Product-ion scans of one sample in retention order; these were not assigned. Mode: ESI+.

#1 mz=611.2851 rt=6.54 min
56.0506, 14
84.0457, 38
88.0406, 21
91.0561, 8
93.0714, 10
95.0866, 9
96.9681, 7
105.0717, 13
121.0349, 9
126.0238, 21
130.0521, 100
243.9322, 7
324.3718, 8
349.0373, 7
478.2694, 20
504.7606, 8

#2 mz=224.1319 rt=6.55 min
53.0396, 3
56.9432, 4
58.0662, 16
60.0820, 8
72.9382, 2
73.0658, 2
77.0397, 5
79.0554, 24
91.0557, 19
93.0714, 66
95.0505, 5
96.9392, 2
97.9703, 4
102.9500, 2
105.0461, 2
113.9656, 16
119.0514, 7
121.0667, 20
131.9765, 3
137.9667, 2
141.9608, 11
155.9772, 5
156.9850, 2
159.9716, 9
165.0572, 32
177.9590, 2
200.9755, 5
224.1316, 100

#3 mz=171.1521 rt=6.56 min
55.0554, 21
72.0455, 100
76.0398, 3
83.0868, 29
89.0723, 89
100.1137, 7
104.1443, 4
113.1091, 3
115.0900, 3
147.0868, 4
158.7979, 3
171.1518, 92

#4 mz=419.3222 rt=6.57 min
54.0123, 3
57.0710, 47
59.9550, 3
71.0866, 100
85.1026, 50
121.0304, 4
127.1500, 7
138.1628, 4
149.0258, 68
167.0365, 4
294.9642, 4
402.2257, 6
416.8633, 5

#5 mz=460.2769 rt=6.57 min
57.0346, 1
69.0346, 4
81.0347, 1
83.0505, 2
85.0297, 1
91.0556, 4
107.0872, 13
111.0459, 1
119.0875, 100
129.0570, 2
133.0671, 2
135.0826, 18
147.0678, 2
281.1425, 3
415.2178, 5

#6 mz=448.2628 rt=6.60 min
55.0553, 12
67.0553, 31
69.0711, 8
76.0227, 15
79.0554, 45
81.0712, 24
83.0505, 7
91.0557, 48
93.0713, 23
95.0871, 16
105.0021, 9
105.0717, 40
107.0874, 17
117.0719, 32
119.0872, 23
122.0289, 53
129.0721, 30
131.0875, 20
133.0669, 100
133.1032, 11
141.0724, 9
143.0878, 13
145.1036, 18
151.0780, 8
157.1037, 12
159.1193, 12
185.1356, 8
279.1267, 7

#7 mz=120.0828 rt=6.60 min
74.0611, 3
93.0713, 10
103.0557, 40
120.0827, 100

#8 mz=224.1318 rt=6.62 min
56.9432, 4
58.0663, 16
60.0819, 10
72.9382, 4
77.0397, 5
79.0554, 28
91.0556, 21
93.0714, 74
95.0505, 6
96.9389, 2
97.9702, 5
103.0559, 3
105.0460, 2
113.9655, 17
114.9500, 3
119.0510, 6
121.0667, 20
137.9665, 3
141.9609, 10
155.9773, 5
159.9719, 9
165.0571, 28
177.9593, 3
200.9759, 7
224.1315, 100

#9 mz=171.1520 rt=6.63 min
55.0554, 19
58.0844, 2
72.0455, 100
80.0455, 3
83.0867, 24
89.0723, 84
100.1135, 8
171.1519, 69

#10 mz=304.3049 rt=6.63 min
58.0663, 36
60.9173, 2
69.0346, 2
91.0556, 100
105.8977, 2
113.0614, 17
212.2403, 20
304.3043, 91

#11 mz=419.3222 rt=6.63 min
57.0711, 56
71.0867, 100
85.1025, 54
121.0302, 5
127.1506, 5
138.8722, 4
149.0257, 89
245.1449, 5

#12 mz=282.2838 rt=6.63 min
55.0553, 13
56.0506, 13
57.0710, 7
67.0553, 12
69.0710, 10
71.0865, 5
79.0553, 4
81.0711, 4
91.0555, 4
93.0713, 4
95.0869, 4
107.0879, 5
109.9040, 4
121.0135, 4
134.0981, 5
138.9917, 3
252.2726, 8
264.2728, 6
282.2832, 100

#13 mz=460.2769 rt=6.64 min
69.0346, 5
81.0348, 1
83.0505, 2
85.0296, 1
91.0556, 4
105.0715, 1
107.0872, 14
111.0457, 1
119.0874, 100
129.0566, 2
133.0668, 2
135.0825, 19
147.0674, 1
281.1425, 2
415.2189, 3

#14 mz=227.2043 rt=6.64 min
55.0553, 20
57.0710, 13
67.0554, 24
69.0710, 78
71.0867, 5
79.0556, 5
81.0711, 30
83.0868, 27
85.0660, 17
93.0712, 18
95.0870, 100
97.1030, 5
99.0821, 12
100.9688, 9
107.0871, 23
109.1029, 86
111.1185, 9
118.9693, 9
119.9768, 10
121.1030, 52
123.1189, 29
127.1137, 6
135.1190, 41
144.9586, 7
149.1347, 35
151.1505, 46
191.1824, 46
209.1565, 8

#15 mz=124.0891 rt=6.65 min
81.0168, 4
83.0616, 19
96.0461, 5
103.8709, 3
107.0618, 10
124.0889, 100

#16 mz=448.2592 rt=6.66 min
55.0553, 17
67.0553, 53
76.0227, 20
79.0554, 65
81.0711, 46
91.0556, 81
93.0713, 49
95.0871, 28
105.0023, 15
105.0716, 51
107.0872, 30
109.1028, 14
117.0718, 54
119.0873, 37
121.1031, 13
122.0289, 100
129.0718, 48
131.0873, 53
133.0668, 29
133.1030, 17
141.0720, 19
143.0876, 32
145.1035, 29
155.0879, 13
157.1031, 25
159.1190, 16
169.1041, 13
185.1358, 13

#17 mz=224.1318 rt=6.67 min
53.0396, 1
56.9433, 3
58.0662, 16
60.0819, 7
72.9382, 5
77.0397, 6
79.0554, 23
91.0556, 21
93.0713, 71
95.0506, 7
96.9390, 2
97.9703, 5
103.0560, 3
113.9654, 19
114.9496, 2
119.0509, 9
121.0669, 16
131.9768, 3
137.9661, 3
141.9608, 10
155.9770, 6
156.9846, 3
159.9714, 7
162.1637, 1
165.0573, 34
200.9761, 7
224.1315, 100

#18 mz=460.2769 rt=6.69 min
69.0346, 5
81.0348, 1
83.0505, 1
85.0298, 2
91.0556, 3
105.0715, 1
107.0872, 15
111.0458, 1
117.0717, 1
119.0875, 100
129.0565, 2
133.0668, 2
135.0826, 19
147.0674, 1
281.1427, 2
415.2182, 3

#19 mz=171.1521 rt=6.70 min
53.0229, 3
55.0554, 22
56.0329, 3
72.0455, 100
74.0247, 4
83.0868, 32
89.0723, 87
100.1136, 5
148.9490, 3
171.1519, 84

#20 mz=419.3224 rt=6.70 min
57.0710, 53
71.0867, 100
85.1025, 47
127.1500, 6
149.0257, 83
155.1384, 3
197.9223, 4
208.8362, 4
243.9148, 3
276.7544, 4
313.7852, 4
355.1656, 4

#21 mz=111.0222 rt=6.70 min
55.0553, 3
56.0505, 4
57.9357, 3
60.9818, 3
63.0814, 3
68.0506, 4
69.0459, 3
70.0662, 48
79.0001, 8
83.0616, 7
88.0056, 100
94.0666, 4
97.0110, 36

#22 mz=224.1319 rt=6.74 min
56.9433, 3
58.0662, 15
60.0820, 9
72.9384, 3
73.0658, 2
77.0399, 4
79.0554, 23
91.0556, 18
93.0713, 68
95.0506, 4
96.9392, 2
97.9702, 4
103.0556, 3
105.0467, 2
113.9655, 26
114.9502, 3
119.0510, 8
121.0666, 21
131.9762, 3
137.9666, 2
141.9611, 12
155.9771, 8
156.9849, 2
159.9715, 11
165.0571, 31
177.9592, 2
200.9753, 5
224.1316, 100

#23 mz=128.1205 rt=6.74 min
55.0553, 3
58.0662, 7
59.0615, 4
70.0663, 42
78.0719, 2
82.0664, 21
85.0775, 15
86.0614, 8
100.0771, 6
100.0882, 2
111.0935, 100
128.1201, 8

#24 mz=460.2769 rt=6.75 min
57.0346, 1
69.0346, 5
81.0348, 1
83.0504, 2
85.0299, 2
91.0556, 4
107.0872, 15
111.0457, 1
119.0875, 100
129.0568, 2
133.0669, 2
135.0826, 20
281.1423, 2
415.2187, 2

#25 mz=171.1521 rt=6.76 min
51.9550, 2
55.0554, 24
72.0456, 100
83.0869, 27
89.0723, 88
100.1138, 5
113.1090, 4
171.1519, 81

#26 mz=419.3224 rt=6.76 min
57.0711, 52
61.9450, 4
71.0867, 100
85.1024, 53
95.9672, 4
111.9568, 4
149.0258, 88
229.7367, 4
233.2068, 4
261.7962, 4
354.0808, 4
358.9246, 5

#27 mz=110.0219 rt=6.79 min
68.0506, 9
69.0459, 20
78.0001, 45
83.0620, 5
87.0054, 100
93.0463, 6
96.0110, 5

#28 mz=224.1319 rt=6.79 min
53.0397, 3
56.9433, 5
58.0663, 16
60.0818, 9
72.9382, 4
77.0399, 5
79.0555, 30
91.0557, 25
93.0714, 76
95.0506, 5
96.9392, 5
97.9703, 8
102.9497, 2
105.0461, 2
113.9656, 25
119.0512, 8
121.0667, 25
131.9762, 4
137.9661, 2
141.9610, 16
155.9770, 12
156.9845, 3
159.9488, 3
159.9718, 9
165.0574, 45
177.9596, 3
200.9750, 7
224.1315, 100

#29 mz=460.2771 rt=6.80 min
57.0346, 1
69.0346, 5
83.0504, 2
85.0299, 2
91.0557, 4
107.0872, 16
111.0456, 2
119.0875, 100
129.0568, 1
133.0669, 2
135.0826, 21
147.0679, 1
281.1427, 2
415.2171, 3

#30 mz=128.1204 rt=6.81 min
55.0553, 2
58.0663, 4
59.0615, 4
68.0506, 1
70.0663, 35
82.0664, 12
83.0870, 2
84.0822, 2
85.0774, 17
86.0614, 5
87.0931, 2
100.0772, 5
100.0885, 2
110.9482, 1
111.0575, 2
111.0934, 100
128.1202, 10

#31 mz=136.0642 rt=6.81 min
91.0556, 14
95.0620, 2
118.0671, 10
119.0370, 5
119.0511, 3
136.0639, 100

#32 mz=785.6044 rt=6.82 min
67.0554, 8
79.0553, 6
81.0712, 15
91.0557, 8
93.0714, 9
95.0870, 21
105.0714, 14
107.0872, 23
109.1030, 14
119.0876, 13
121.1034, 13
133.1032, 11
135.1189, 17
147.1197, 8
149.1350, 7
161.1344, 8
175.1512, 10
215.1822, 8
221.1574, 5
229.1983, 7
243.2150, 5
247.1742, 5
339.2726, 14
357.2840, 100
375.2957, 5
449.2846, 5
676.2934, 5
720.0995, 5

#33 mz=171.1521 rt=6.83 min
55.0553, 19
72.0455, 100
72.0817, 4
83.0868, 25
89.0723, 75
100.1137, 6
171.1519, 73

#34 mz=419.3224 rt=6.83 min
56.0180, 4
57.0710, 56
60.8914, 4
62.9789, 4
71.0866, 100
85.1025, 60
87.0729, 4
105.9812, 4
127.1500, 8
149.0258, 70
149.0973, 4
188.8636, 4

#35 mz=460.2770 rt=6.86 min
69.0346, 6
81.0348, 1
83.0504, 2
85.0297, 2
91.0556, 3
105.0715, 1
107.0872, 15
111.0458, 2
119.0874, 100
129.0567, 2
133.0668, 2
135.0825, 21
147.0673, 2
281.1419, 2
415.2180, 2

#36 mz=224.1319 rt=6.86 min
56.9432, 5
58.0663, 21
60.0819, 10
72.9382, 4
73.0658, 3
77.0398, 4
79.0554, 29
91.0556, 20
93.0713, 73
95.0506, 7
96.9393, 4
97.9701, 7
105.0462, 3
113.9656, 31
114.9498, 3
119.0511, 8
121.0666, 20
131.9763, 4
137.9661, 4
141.9607, 16
155.9771, 7
156.9846, 2
159.9491, 3
159.9714, 12
165.0572, 35
200.9749, 8
202.0262, 2
224.1314, 100

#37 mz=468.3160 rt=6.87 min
57.0710, 4
60.0818, 18
62.8900, 3
71.0866, 4
86.0977, 55
95.0870, 3
104.1086, 100
125.0020, 17
159.8390, 3
184.0762, 78
366.1552, 4
387.8094, 4
450.3054, 5
468.3135, 18

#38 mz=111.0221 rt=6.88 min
68.0506, 6
70.0663, 66
79.0001, 7
80.0919, 3
83.0615, 6
84.9468, 5
87.0056, 5
88.0056, 100
93.0469, 4
94.0666, 5
97.0112, 22

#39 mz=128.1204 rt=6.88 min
55.0553, 3
58.0663, 6
59.0616, 5
68.0506, 4
70.0663, 46
81.9764, 1
82.0665, 14
83.0615, 2
84.0819, 2
85.0774, 18
86.0615, 8
87.0930, 1
94.0664, 2
100.0771, 4
100.0884, 4
111.0934, 100
128.1202, 11

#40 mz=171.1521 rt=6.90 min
55.0553, 24
72.0455, 100
83.0869, 23
89.0723, 77
100.1139, 4
113.1089, 3
171.1517, 73

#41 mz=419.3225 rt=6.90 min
57.0710, 57
71.0867, 100
85.1025, 44
105.8639, 5
127.1507, 6
149.0257, 77
193.1626, 4
223.1458, 4
271.0969, 5

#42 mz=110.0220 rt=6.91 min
68.0505, 12
69.0459, 24
72.9384, 4
77.9999, 37
82.8814, 2
83.0618, 4
87.0054, 100
90.9488, 4
93.0464, 3
96.0104, 4

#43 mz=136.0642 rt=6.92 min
68.0505, 3
91.0557, 17
95.0621, 7
109.0778, 4
118.0671, 16
119.0367, 4
119.0509, 4
136.0640, 100

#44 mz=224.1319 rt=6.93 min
53.0396, 3
56.9434, 5
58.0663, 18
60.0819, 8
72.9383, 5
73.0659, 2
77.0397, 5
79.0555, 24
91.0557, 18
93.0713, 70
95.0504, 6
97.9701, 9
113.9655, 35
119.0509, 9
121.0667, 20
126.9439, 2
131.9762, 5
137.9667, 4
141.9609, 19
155.9767, 10
156.9852, 2
159.9720, 15
165.0572, 39
177.9588, 3
200.9754, 8
202.7999, 2
204.1345, 2
224.1314, 100

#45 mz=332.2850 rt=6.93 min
69.0711, 15
81.0711, 12
91.0556, 14
93.0712, 7
95.0870, 7
97.0662, 8
118.8949, 6
119.0874, 100
121.1029, 24
139.1140, 26
155.0024, 6
203.1311, 26
259.1940, 42
329.4039, 7

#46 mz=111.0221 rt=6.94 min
54.9378, 3
56.0505, 3
67.0552, 4
68.0507, 9
69.0459, 4
70.0663, 100
79.0002, 6
84.0823, 3
87.0054, 4
88.0056, 89
89.0035, 5
93.0463, 4
94.0668, 6
96.0699, 4
97.0109, 17
98.0092, 5

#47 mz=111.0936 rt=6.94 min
56.0506, 1
58.0535, 1
67.9483, 1
68.0505, 2
69.0459, 2
70.0663, 29
71.0739, 1
83.0617, 3
88.0057, 22
89.0033, 3
94.0668, 1
96.0697, 2
97.0112, 8
111.0934, 100

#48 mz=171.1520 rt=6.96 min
55.0554, 23
72.0456, 100
72.0821, 2
83.0868, 25
89.0723, 75
100.1137, 5
106.9966, 3
171.1519, 66

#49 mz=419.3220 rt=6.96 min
57.0710, 52
61.9086, 4
71.0867, 100
85.1025, 60
127.1500, 9
149.0257, 79
355.3181, 4

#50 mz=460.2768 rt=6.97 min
55.0554, 1
57.0346, 1
69.0347, 5
83.0504, 2
85.0298, 1
91.0557, 3
105.0718, 1
107.0872, 17
119.0874, 100
129.0566, 2
133.0671, 2
135.0826, 21
147.0674, 1
281.1426, 2
415.2169, 3

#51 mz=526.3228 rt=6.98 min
55.0553, 5
57.0347, 5
57.0710, 39
60.0455, 8
67.0555, 5
69.0710, 11
71.0866, 20
81.0710, 18
83.0869, 5
85.1024, 12
87.0774, 5
88.0407, 59
93.0711, 7
95.0870, 20
98.9857, 32
106.0514, 30
109.1027, 10
149.0985, 100
155.0127, 17
197.0831, 6
341.3102, 66
354.3070, 8
421.2767, 11

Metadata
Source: Mus musculus
MS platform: Q Exactive
Study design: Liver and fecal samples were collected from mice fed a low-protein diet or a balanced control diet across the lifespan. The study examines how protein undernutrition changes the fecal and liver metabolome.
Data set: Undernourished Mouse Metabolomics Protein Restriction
